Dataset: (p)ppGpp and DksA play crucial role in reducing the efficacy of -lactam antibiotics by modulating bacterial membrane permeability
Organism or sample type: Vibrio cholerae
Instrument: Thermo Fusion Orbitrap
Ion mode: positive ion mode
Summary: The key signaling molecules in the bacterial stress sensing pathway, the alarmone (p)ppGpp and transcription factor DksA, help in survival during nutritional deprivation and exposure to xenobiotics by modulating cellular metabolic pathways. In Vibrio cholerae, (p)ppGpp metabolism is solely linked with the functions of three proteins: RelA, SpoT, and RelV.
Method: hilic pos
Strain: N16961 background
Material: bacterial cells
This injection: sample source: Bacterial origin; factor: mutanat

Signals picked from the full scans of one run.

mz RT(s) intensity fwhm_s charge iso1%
577.744 72 3.4e4 7 3 89
353.222 72 3.1e4 7 - -
447.201 73 7.9e4 7 - -
457.257 73 7.4e4 14 - -
123.080 73 5.2e4 7 - -
464.228 73 3.9e4 9 - -
318.191 73 3.9e4 11 - -
872.545 73 3.8e4 12 - -
416.337 73 2.8e4 7 - -
748.513 75 8.9e4 11 1 45
774.527 75 5.3e4 5 - -
348.202 75 3.9e4 12 - -
755.482 77 5.6e4 11 - -
332.280 77 4.6e4 11 - -
714.507 77 3.2e4 7 - -
334.295 79 1.0e5 5 - -
351.249 79 1.0e5 5 - -
704.523 79 1.0e5 9 - -
388.342 79 9.7e4 5 - -
758.497 79 8.1e4 11 - -
427.390 79 7.1e4 5 - -
702.507 79 7.0e4 11 - -
547.472 79 6.7e4 9 - -
316.285 79 6.6e4 7 - -
549.488 80 9.9e4 9 - -
344.352 80 9.4e4 7 - -
581.240 80 8.8e4 7 - -
608.384 80 8.7e4 5 - -
541.262 80 8.7e4 7 - -
300.290 80 8.5e4 5 - -
468.272 80 7.9e4 5 - -
285.242 80 7.2e4 12 - -
376.342 80 6.8e4 5 - -
328.321 80 6.4e4 7 - -
260.258 80 6.4e4 7 - -
652.455 80 6.3e4 7 - -
468.308 80 6.1e4 5 - -
649.527 80 5.9e4 5 - -
502.291 80 5.8e4 7 - -
393.240 80 5.1e4 11 - -
348.311 80 5.0e4 7 - -
702.447 80 4.2e4 9 - -
496.304 80 3.7e4 11 - -
746.497 80 3.3e4 11 - -
337.105 80 3.2e4 9 - -
844.511 80 3.1e4 11 - -
282.279 80 2.7e4 5 - -
710.473 80 2.7e4 9 - -
415.219 80 2.6e4 19 - -
476.275 82 9.6e4 7 - -
464.217 82 7.2e4 7 - -
474.259 82 7.0e4 7 - -
712.489 82 2.8e4 11 - -
428.277 82 2.7e4 7 - -
530.205 84 1.0e5 5 - -
316.223 84 5.9e4 9 - -
556.220 84 4.8e4 5 - -
528.189 84 4.5e4 5 - -
202.217 84 4.4e4 7 - -
354.179 84 3.9e4 5 - -
566.428 84 2.9e4 9 - -
330.239 84 2.6e4 12 - -
140.002 86 9.5e4 18 - -
181.028 86 8.2e4 19 - -
165.051 86 4.0e4 21 - -
475.271 86 3.4e4 14 - -
340.260 86 2.7e4 12 - -
461.273 86 1.4e4 14 - -
767.422 86 1.2e4 9 - -
316.176 86 1.2e4 32 - -
233.079 88 8.6e4 14 - -
435.316 88 2.5e4 18 - -
158.012 88 2.4e4 14 - -
130.159 88 2.3e4 51 - -
218.943 88 1.9e4 12 - -
299.198 88 1.8e4 14 - -
164.935 88 1.7e4 11 - -
194.118 88 1.7e4 25 - -
236.915 88 1.1e4 12 - -
289.141 88 1.1e4 12 - -
578.297 88 1.1e4 9 - -
94.930 88 9.6e3 9 - -
133.086 88 9.3e3 16 - -
176.875 88 9.1e3 9 - -
142.035 88 8.1e3 12 - -
840.351 88 8.0e3 11 - -
217.105 88 7.9e3 12 - -
184.144 88 7.4e3 19 - -
247.227 88 6.3e3 57 - -
98.975 88 6.1e3 9 - -
138.091 89 3.1e4 16 - -
231.099 89 2.6e4 27 - -
122.925 89 2.4e4 14 - -
470.579 89 2.2e4 12 - -
271.131 89 1.8e4 18 - -
120.966 89 1.5e4 14 - -
764.544 89 1.4e4 18 1 51
544.511 89 1.4e4 9 - -
736.512 89 1.2e4 19 - -
540.535 89 1.1e4 16 - -
452.608 89 8.1e3 9 - -
116.071 89 6.5e3 18 - -
439.640 89 6.5e3 7 - -
634.418 89 5.8e3 7 - -
189.052 91 4.6e4 11 - -
121.086 91 4.0e4 171 - -
234.917 91 3.9e4 16 - -
738.528 91 3.3e4 25 1 57
138.938 91 3.1e4 16 - -
313.214 91 3.1e4 16 - -
455.166 91 3.1e4 14 - -
151.097 91 2.5e4 19 - -
421.317 91 2.4e4 16 - -
412.620 91 2.2e4 12 - -
246.784 91 2.1e4 12 - -
484.556 91 1.9e4 11 - -
139.915 91 1.7e4 11 - -
488.550 91 1.3e4 7 - -
251.949 91 1.3e4 11 - -
472.576 91 1.1e4 11 - -
560.486 91 1.1e4 7 - -
546.509 91 9.7e3 7 - -
454.605 91 9.4e3 9 - -
168.123 91 9.1e3 16 - -
220.902 91 8.9e3 11 - -
482.559 91 8.5e3 7 - -
378.675 91 7.7e3 7 - -
562.483 91 7.7e3 7 - -
759.457 91 7.5e3 14 - -
75.100 91 5.9e3 19 - -
114.893 93 9.7e4 19 - -
262.758 93 5.3e4 12 - -
336.691 93 4.7e4 12 - -
260.761 93 4.7e4 12 - -
297.133 93 4.5e4 23 - -
114.894 93 4.1e4 19 - -
338.688 93 3.6e4 12 - -
334.693 93 3.6e4 12 - -
320.717 93 2.8e4 12 - -
410.623 93 2.7e4 12 - -
394.649 93 2.3e4 12 - -
486.553 93 2.2e4 9 - -
244.787 93 2.0e4 12 - -
322.714 93 1.9e4 12 - -
396.647 93 1.9e4 12 - -
468.582 93 1.7e4 11 - -
116.891 93 1.6e4 16 - -
408.626 93 1.5e4 16 - -
414.618 93 1.4e4 11 - -
287.780 93 1.4e4 11 - -
392.652 93 1.4e4 14 - -
134.081 93 1.3e4 16 - -
213.847 93 1.1e4 11 - -
721.506 93 1.1e4 16 - -
398.644 93 1.1e4 11 - -
542.514 93 9.9e3 9 - -
663.454 93 9.1e3 34 - -
248.781 93 9.0e3 11 - -
289.777 93 8.8e3 9 - -
864.699 93 8.4e3 25 - -
284.295 93 7.4e3 14 - -
292.220 93 7.2e3 30 - -
186.828 95 2.8e4 14 - -
318.720 95 2.4e4 12 - -
264.756 95 2.3e4 12 - -
297.058 95 1.7e4 27 - -
340.686 95 1.6e4 11 - -
188.825 95 1.5e4 16 - -
391.284 95 1.0e4 30 - -
342.239 95 8.8e3 34 - -
170.854 95 7.9e3 11 - -
430.244 95 7.8e3 25 - -
100.112 95 6.8e3 39 - -
838.643 96 2.3e4 12 - -
176.038 96 2.3e4 21 - -
449.349 96 2.2e4 16 - -
69.045 96 2.1e4 14 - -
353.222 96 2.1e4 23 1 29
815.717 96 2.1e4 9 - -
840.640 96 1.9e4 9 - -
96.922 96 1.8e4 16 - -
859.573 96 1.7e4 7 - -
857.575 96 1.5e4 7 - -
836.646 96 1.5e4 7 - -
842.638 96 9.6e3 9 - -
882.499 96 9.5e3 7 - -
861.570 96 9.4e3 11 - -
789.467 96 8.8e3 12 - -
398.242 96 7.2e3 16 - -
534.291 96 7.1e3 30 - -
132.102 96 5.7e3 14 - -
74.097 98 1.0e5 55 - -
775.855 98 7.5e4 7 - -
349.055 98 6.8e4 7 - -
773.858 98 5.6e4 9 - -
777.852 98 5.5e4 7 - -
796.784 98 3.9e4 7 - -
122.081 98 3.6e4 26 - -
779.849 98 3.4e4 5 - -
798.782 98 3.4e4 7 - -
